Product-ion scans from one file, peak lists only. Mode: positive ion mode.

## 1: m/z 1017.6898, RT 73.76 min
m/e          RA (%)
-------------------------
86.094       1
104.105      2
166.063      2
184.072      11
398.272      1
479.324      1
496.339      22
518.318      3
519.323      2
520.335      1
522.355      18
523.357      1
529.331      1
544.344      3
545.335      3
625.456      4
855.452      1
880.432      1
977.928      3
1000.465     1
1012.575     2
1017.684     100

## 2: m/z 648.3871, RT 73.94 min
m/e          RA (%)
-------------------------
86.097       15
146.981      3
184.073      50
465.317      19
557.281      8
589.310      29
590.311      4
616.358      5
617.274      3
648.385      100

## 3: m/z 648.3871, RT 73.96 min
m/e          RA (%)
-------------------------
57.071       2
86.095       9
104.105      3
146.981      3
184.072      42
185.075      2
187.095      2
313.269      4
407.274      2
433.288      3
465.317      33
466.317      2
557.284      5
589.309      50
590.314      6
616.357      8
617.277      5
648.384      100

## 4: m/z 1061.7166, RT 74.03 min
m/e          RA (%)
-------------------------
104.107      11
184.072      2
504.344      3
522.354      17
523.356      2
540.301      1
540.362      12
541.366      1
544.339      1
545.343      2
625.452      3
643.455      1
802.002      1
837.700      1
1061.711     100

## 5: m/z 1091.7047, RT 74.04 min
m/e          RA (%)
-------------------------
104.106      16
124.998      1
184.072      9
504.338      1
522.354      23
523.355      2
544.337      2
544.361      3
568.332      2
570.350      18
584.358      2
592.360      1
625.457      3
651.447      1
1068.143     2
1091.697     100

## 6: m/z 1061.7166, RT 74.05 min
m/e          RA (%)
-------------------------
104.107      7
184.073      4
339.295      2
504.343      2
522.356      28
523.362      2
524.364      1
540.366      12
544.329      1
625.459      2
1061.712     100

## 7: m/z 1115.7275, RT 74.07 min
m/e          RA (%)
-------------------------
104.107      2
184.073      4
504.346      2
522.354      12
523.367      1
544.338      1
594.373      13
595.371      1
595.420      1
608.396      1
672.944      1
697.471      1
1065.663     1
1115.719     100

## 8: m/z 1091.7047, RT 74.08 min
m/e          RA (%)
-------------------------
86.095       2
104.106      17
184.069      3
490.082      4
522.256      1
522.349      13
522.606      1
522.998      3
523.338      7
552.342      5
568.335      4
570.350      20
571.443      1
571.477      1
572.416      1
627.452      1
672.440      3
762.198      2
1068.151     2
1068.562     2
1068.664     5
1091.702     100

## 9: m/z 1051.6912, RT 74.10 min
m/e          RA (%)
-------------------------
86.096       4
104.105      1
210.084      2
522.353      18
523.155      1
523.351      6
524.351      4
544.339      15
545.332      6
546.719      2
812.017      2
887.547      1
992.607      5
1049.419     3
1051.687     100

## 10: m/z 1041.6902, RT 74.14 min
m/e          RA (%)
-------------------------
86.096       5
104.107      17
184.074      17
504.275      2
504.334      4
504.356      2
518.331      2
520.336      17
522.351      52
523.361      10
561.323      4
562.305      3
623.445      3
624.435      2
801.998      8
1041.682     100

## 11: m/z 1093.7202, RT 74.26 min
m/e          RA (%)
-------------------------
45.033       1
104.108      5
166.049      1
184.073      14
198.080      1
522.353      15
523.357      1
524.348      1
536.364      1
544.339      1
545.337      1
554.347      1
572.369      14
573.372      1
586.372      1
586.395      1
604.305      1
608.437      1
1093.715     100

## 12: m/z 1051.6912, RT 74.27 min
m/e          RA (%)
-------------------------
104.107      10
184.072      3
522.354      100
523.353      7
524.369      4
544.332      29
545.341      13
572.370      19
573.368      3
1051.690     63

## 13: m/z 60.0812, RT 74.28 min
m/e          RA (%)
-------------------------
42.033       15
44.050       100
44.274       4
45.058       31
60.081       50

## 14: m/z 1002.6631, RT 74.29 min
m/e          RA (%)
-------------------------
104.107      9
184.072      6
504.347      3
522.355      99
523.357      100
524.360      5
544.335      12
594.349      5

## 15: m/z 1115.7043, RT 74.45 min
m/e          RA (%)
-------------------------
59.061       1
71.085       2
86.096       1
104.106      13
184.071      1
389.302      1
485.262      2
522.354      1
532.340      3
533.329      1
535.279      4
536.361      1
544.333      17
545.338      3
573.374      1
586.299      1
594.350      19
595.351      3
1066.686     1
1093.109     1
1095.622     1
1115.698     100

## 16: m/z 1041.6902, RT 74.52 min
m/e          RA (%)
-------------------------
104.107      21
473.263      5
510.358      2
518.318      2
522.352      2
532.336      44
533.340      5
544.335      4
545.339      2
1041.684     100

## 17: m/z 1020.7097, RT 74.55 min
m/e          RA (%)
-------------------------
87.099       1
104.108      11
105.111      1
184.072      3
185.072      1
327.283      1
492.346      1
493.348      1
510.355      17
511.356      17
512.354      1
522.353      1
532.335      10
533.332      2
534.343      1
544.339      6
545.340      1
556.334      1
557.350      1
613.448      2
614.457      3
1020.706     100

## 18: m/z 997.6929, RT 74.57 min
m/e          RA (%)
-------------------------
104.107      11
473.260      4
532.335      100
533.339      76
534.339      5
544.335      6

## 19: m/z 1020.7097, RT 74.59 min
m/e          RA (%)
-------------------------
95.028       7
100.113      6
104.106      33
105.109      4
473.269      3
493.345      3
510.353      12
511.354      12
518.318      8
532.333      36
533.345      4
534.342      7
544.333      45
545.334      3
556.334      11
566.314      4
606.743      3
613.446      7
762.319      3
948.342      3
986.803      3
1020.703     100

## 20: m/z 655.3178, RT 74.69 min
m/e          RA (%)
-------------------------
83.048       3
175.012      2
176.016      3
181.024      6
184.072      2
283.109      3
313.117      4
369.185      4
370.190      2
473.283      2
543.188      15
599.250      54
600.252      8
655.314      100

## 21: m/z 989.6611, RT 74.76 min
m/e          RA (%)
-------------------------
104.107      17
184.072      3
480.343      12
492.343      4
510.353      100
511.355      6
522.354      8
532.334      5

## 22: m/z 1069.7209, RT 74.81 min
m/e          RA (%)
-------------------------
60.081       1
86.097       2
104.107      6
184.071      16
504.343      2
522.354      16
523.361      1
530.361      1
544.335      1
545.344      1
547.337      1
548.369      13
549.373      1
651.468      1
1043.706     4
1044.701     1
1069.717     100

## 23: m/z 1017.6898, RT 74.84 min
m/e          RA (%)
-------------------------
69.068       1
104.106      15
105.111      2
184.071      5
443.250      1
478.330      1
496.338      18
497.336      3
502.323      1
522.355      22
523.361      1
534.343      1
536.361      1
544.335      3
548.373      2
586.443      1
599.436      2
625.454      1
1017.686     100

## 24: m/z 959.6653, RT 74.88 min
m/e          RA (%)
-------------------------
104.107      8
480.344      33
522.354      100
523.358      6

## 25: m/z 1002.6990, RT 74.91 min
m/e          RA (%)
-------------------------
104.107      7
105.110      1
184.072      3
480.343      13
481.347      11
502.322      1
505.346      1
522.353      17
523.358      16
524.358      1
544.339      2
583.437      1
584.445      1
625.453      1
626.462      1
1002.695     100

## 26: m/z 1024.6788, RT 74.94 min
m/e          RA (%)
-------------------------
104.107      28
105.113      3
485.258      4
502.327      9
503.325      6
522.357      16
523.357      9
544.335      78
545.339      50
546.343      4
1024.673     100

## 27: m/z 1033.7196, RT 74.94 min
m/e          RA (%)
-------------------------
86.096       2
104.108      16
258.109      21
480.341      17
481.342      2
485.263      1
510.355      2
512.359      3
522.353      11
523.357      2
524.356      1
532.331      2
544.335      31
545.334      8
546.342      1
566.312      1
566.339      1
615.470      3
625.454      1
779.451      2
1001.698     2
1033.715     100

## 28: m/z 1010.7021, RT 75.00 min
m/e          RA (%)
-------------------------
104.107      7
544.336      100
545.339      19
546.341      11

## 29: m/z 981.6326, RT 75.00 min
m/e          RA (%)
-------------------------
104.107      13
485.263      5
502.323      4
518.318      8
544.335      100
545.341      17

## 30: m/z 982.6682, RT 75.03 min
m/e          RA (%)
-------------------------
104.107      8
502.323      5
518.320      10
544.336      100
545.339      18

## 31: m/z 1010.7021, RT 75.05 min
m/e          RA (%)
-------------------------
104.107      12
485.260      4
502.325      5
544.336      100
545.339      21
546.341      9

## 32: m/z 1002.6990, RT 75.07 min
m/e          RA (%)
-------------------------
104.107      10
480.343      5
481.346      7
522.353      7
523.358      6
544.336      100
545.337      9
1002.694     34

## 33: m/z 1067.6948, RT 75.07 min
m/e          RA (%)
-------------------------
86.096       1
104.107      15
105.111      4
485.256      2
486.264      2
487.271      2
502.333      1
522.351      1
533.338      1
537.372      1
542.310      1
544.336      21
545.339      20
546.340      13
547.347      1
626.447      1
664.750      1
1021.908     1
1065.687     1
1067.690     100

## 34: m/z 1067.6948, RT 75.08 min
m/e          RA (%)
-------------------------
104.107      13
105.110      2
199.090      1
485.259      1
486.263      4
502.327      2
522.355      2
523.361      1
532.340      1
537.375      1
544.338      22
545.338      17
546.344      14
588.335      1
627.457      1
964.528      1
1045.549     2
1065.548     1
1065.675     1
1067.691     100

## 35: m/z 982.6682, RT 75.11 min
m/e          RA (%)
-------------------------
104.106      10
502.324      14
518.319      17
544.335      100
545.340      25
982.662      5

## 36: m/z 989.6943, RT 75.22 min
m/e          RA (%)
-------------------------
104.107      5
184.072      3
480.342      33
481.348      4
492.343      2
504.341      1
505.345      1
510.354      25
511.361      2
522.352      6
523.348      1
524.360      1
532.334      14
533.340      11
583.444      2
989.691      100

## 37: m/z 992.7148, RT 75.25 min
m/e          RA (%)
-------------------------
104.107      8
105.110      2
184.072      2
482.358      17
483.362      16
484.365      1
493.345      1
510.354      7
511.357      6
532.335      1
585.464      1
586.458      1
614.455      1
992.711      100

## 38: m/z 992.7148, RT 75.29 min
m/e          RA (%)
-------------------------
104.107      9
184.071      2
482.358      16
483.362      14
492.337      1
504.338      1
510.353      6
511.357      6
585.456      1
586.457      1
614.455      1
992.711      100

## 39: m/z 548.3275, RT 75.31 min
m/e          RA (%)
-------------------------
44.050       3
86.097       16
104.107      66
121.100      6
146.979      4
148.115      7
177.163      3
184.072      67
213.152      4
222.023      4
262.078      4
293.176      4
333.279      4
351.291      4
407.315      100
408.316      9
489.238      15
489.269      11

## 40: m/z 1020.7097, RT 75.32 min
m/e          RA (%)
-------------------------
60.082       1
86.097       1
104.107      8
105.111      1
184.072      3
185.076      1
482.358      1
492.345      1
493.347      1
504.339      1
510.355      16
511.357      16
512.358      1
525.375      1
532.339      1
613.452      1
614.457      3
1020.707     100

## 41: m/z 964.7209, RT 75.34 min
m/e          RA (%)
-------------------------
104.107      12
105.110      1
482.359      22
483.363      21
484.365      1
585.459      1
586.462      2
964.718      100

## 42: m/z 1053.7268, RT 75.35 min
m/e          RA (%)
-------------------------
104.107      14
184.072      1
482.359      25
483.361      2
504.338      2
532.337      1
544.340      2
572.369      10
573.373      1
585.460      1
675.467      1
1053.722     100

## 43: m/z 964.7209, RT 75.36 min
m/e          RA (%)
-------------------------
104.107      10
105.110      2
482.359      23
483.363      23
484.366      1
497.380      1
504.338      1
585.458      1
586.463      2
964.717      100

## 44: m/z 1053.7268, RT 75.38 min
m/e          RA (%)
-------------------------
104.107      11
184.072      3
482.359      28
483.361      1
504.343      3
505.343      1
572.370      8
573.372      1
585.459      1
675.466      1
1053.722     100

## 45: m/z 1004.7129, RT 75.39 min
m/e          RA (%)
-------------------------
104.107      28
105.107      2
184.071      3
282.016      1
482.358      39
483.361      17
504.340      15
505.345      3
507.346      1
510.352      2
520.312      2
522.352      9
523.357      8
532.335      2
544.338      2
625.449      2
626.446      1
762.498      2
963.710      2
985.683      1
991.712      1
1004.707     100

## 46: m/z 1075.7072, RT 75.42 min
m/e          RA (%)
-------------------------
104.106      14
105.110      2
120.066      2
445.268      4
446.263      2
482.359      5
493.338      2
496.364      2
504.341      22
505.350      5
506.337      3
533.336      2
535.290      2
566.311      2
585.461      2
594.350      25
675.461      2
940.576      2
953.484      2
970.573      2
1018.932     2
1075.706     100

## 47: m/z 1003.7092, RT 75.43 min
m/e          RA (%)
-------------------------
86.097       1
104.107      18
184.073      3
482.359      42
483.364      6
504.343      16
505.343      4
518.316      2
519.326      3
520.317      2
522.352      9
543.289      2
545.345      2
585.450      2
625.455      2
768.960      2
940.916      1
975.235      2
986.781      2
991.671      1
1003.706     100

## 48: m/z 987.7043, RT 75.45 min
m/e          RA (%)
-------------------------
104.107      6
504.341      100
505.343      26
506.343      3
987.697      19

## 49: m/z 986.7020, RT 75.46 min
m/e          RA (%)
-------------------------
104.107      22
105.108      3
445.261      7
446.274      4
504.341      100
505.342      28
519.327      4
532.334      4
544.329      3
986.695      46

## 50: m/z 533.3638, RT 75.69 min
m/e          RA (%)
-------------------------
86.096       9
104.107      100
105.111      31
146.981      5
253.140      6
308.191      6
339.291      3
473.260      14
474.265      73
475.270      5
515.375      8

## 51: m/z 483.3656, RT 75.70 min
m/e          RA (%)
-------------------------
86.096       4
104.107      100
105.110      27
184.073      10
483.363      55

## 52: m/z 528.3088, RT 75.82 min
m/e          RA (%)
-------------------------
46.065       3
69.072       3
102.069      3
104.108      7
107.086      4
113.093      3
120.965      4
135.117      4
184.071      6
251.187      4
365.303      11
387.287      17
405.287      3
467.251      20
485.262      100
486.265      12
528.305      41

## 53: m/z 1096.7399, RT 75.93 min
m/e          RA (%)
-------------------------
86.096       11
104.103      14
136.075      15
148.073      12
169.094      18
288.149      26
416.207      20
490.423      18
544.339      19
546.348      12
548.369      29
549.367      9
570.349      56
571.357      26
872.554      9
970.923      8
1035.727     10
1065.756     12
1076.663     23
1085.463     9
1085.529     17
1096.732     100

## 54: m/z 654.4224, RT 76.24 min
m/e          RA (%)
-------------------------
165.090      100
166.092      3
291.266      9
425.340      14
443.351      34
444.353      4
461.360      8
595.298      4
599.250      8

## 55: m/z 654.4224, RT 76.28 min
m/e          RA (%)
-------------------------
165.090      100
291.265      10
425.339      14
443.350      39
444.352      6
461.358      7
543.189      5
595.301      4
599.250      12

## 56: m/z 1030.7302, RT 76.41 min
m/e          RA (%)
-------------------------
104.107      8
184.072      25
341.299      5
487.274      7
506.359      11
507.361      8
508.374      60
524.369      34
525.373      5
546.351      100
547.354      22
548.357      10
549.363      9
1030.723     78

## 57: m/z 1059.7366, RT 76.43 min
m/e          RA (%)
-------------------------
71.072       1
86.097       1
104.107      5
184.072      15
198.089      1
506.357      1
518.360      2
524.368      11
525.377      1
536.371      15
537.379      1
546.354      2
547.354      1
627.465      1
797.534      1
798.030      1
1047.727     1
1049.745     1
1059.732     100

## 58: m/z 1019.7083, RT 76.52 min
m/e          RA (%)
-------------------------
86.098       1
104.107      5
148.981      2
184.072      17
187.144      1
478.329      1
496.336      9
506.354      2
509.374      3
510.374      7
511.375      2
524.369      17
525.362      3
530.355      24
531.358      6
546.351      4
547.354      1
548.342      2
627.452      1
699.385      1
1001.675     2
1019.704     100

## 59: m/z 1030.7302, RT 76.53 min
m/e          RA (%)
-------------------------
104.107      22
184.072      25
508.374      98
524.367      39
546.351      100
547.356      10
627.463      5
1030.727     10

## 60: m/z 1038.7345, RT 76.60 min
m/e          RA (%)
-------------------------
104.107      13
471.278      3
487.276      3
508.373      4
530.356      85
531.360      28
532.359      4
544.341      3
546.352      100
547.355      14
548.357      5
558.355      4
1038.728     74

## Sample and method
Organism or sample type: Homo sapiens
Acquired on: 6545 Q-TOF LC/MS
Title: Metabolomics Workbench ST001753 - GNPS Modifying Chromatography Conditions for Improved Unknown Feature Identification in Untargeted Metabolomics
